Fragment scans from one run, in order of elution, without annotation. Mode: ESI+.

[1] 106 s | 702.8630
90.9772 [92]  158.9642 [156]  226.9516 [999]  294.9390 [54]  362.9265 [178]  430.9144 [50]

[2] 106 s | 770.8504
90.9772 [102]  158.9643 [151]  226.9516 [999]  294.9395 [67]  362.9265 [264]  430.9145 [115]

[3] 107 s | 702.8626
90.9772 [79]  158.9643 [136]  226.9518 [999]  294.9402 [59]  362.9264 [197]  430.9130 [57]

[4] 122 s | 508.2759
135.0809 [55]  163.0757 [206]  181.0862 [999]  199.0965 [240]  226.1443 [84]  271.2674 [76]  309.1324 [55]  334.3629 [58]  334.3980 [155]  422.4339 [71]

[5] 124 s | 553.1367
66.9343 [55]  82.9235 [67]  177.0077 [71]  237.0443 [105]  249.2480 [57]  255.0534 [309]  297.0651 [117]  315.0351 [67]  337.0949 [557]  355.1063 [999]  388.3751 [63]  397.1168 [118]  398.6507 [65]  399.0954 [110]  410.2385 [69]  417.1074 [115]  435.0739 [218]  437.0832 [69]  459.1177 [361]

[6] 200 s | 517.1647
51.9637 [50]  181.0854 [92]  219.0178 [167]  237.0276 [82]  248.1842 [59]  249.0446 [97]  255.0556 [138]  297.0639 [76]  337.0988 [112]  339.0751 [108]  355.1076 [91]  399.1005 [580]  417.1065 [300]  459.1180 [834]  505.9023 [65]  517.1680 [999]

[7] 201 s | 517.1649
50.0525 [41]  90.8985 [56]  122.1388 [54]  159.1326 [55]  163.0740 [89]  181.0863 [102]  219.0184 [174]  237.0282 [70]  249.0431 [91]  255.0542 [184]  287.0441 [125]  297.0666 [95]  318.0701 [116]  326.6641 [63]  327.0735 [68]  337.0986 [146]  339.0754 [154]  355.1067 [121]  368.1036 [69]  399.1006 [661]  417.1078 [225]  459.1173 [897]  517.1677 [999]

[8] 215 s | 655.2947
103.0940 [31]  133.8837 [32]  141.0524 [613]  221.0786 [326]  239.0889 [44]  240.9721 [36]  271.2897 [39]  311.9359 [31]  334.3699 [78]  334.4081 [126]  339.1417 [999]

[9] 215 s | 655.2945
141.0523 [771]  189.8099 [27]  195.2401 [22]  202.0319 [25]  221.0786 [358]  222.9204 [23]  239.0890 [38]  240.7410 [21]  243.9449 [23]  271.2919 [27]  285.3160 [24]  302.7971 [24]  334.3726 [67]  334.4140 [70]  338.1634 [28]  339.1419 [999]  422.3719 [47]  550.1307 [25]  607.8691 [23]  650.8461 [30]

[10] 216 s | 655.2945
141.0524 [774]  221.0787 [388]  239.0889 [41]  334.3849 [35]  339.1417 [999]

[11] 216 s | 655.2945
141.0524 [707]  221.0786 [404]  239.0893 [47]  339.1418 [999]

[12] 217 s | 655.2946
82.9159 [25]  127.1093 [24]  131.1167 [23]  141.0524 [626]  180.1595 [24]  210.8762 [24]  221.0785 [301]  239.0892 [32]  271.3156 [30]  334.3796 [55]  339.1417 [999]  384.0637 [24]

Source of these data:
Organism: Penstemon hirsutus
Instrument: Orbitrap Fusion
This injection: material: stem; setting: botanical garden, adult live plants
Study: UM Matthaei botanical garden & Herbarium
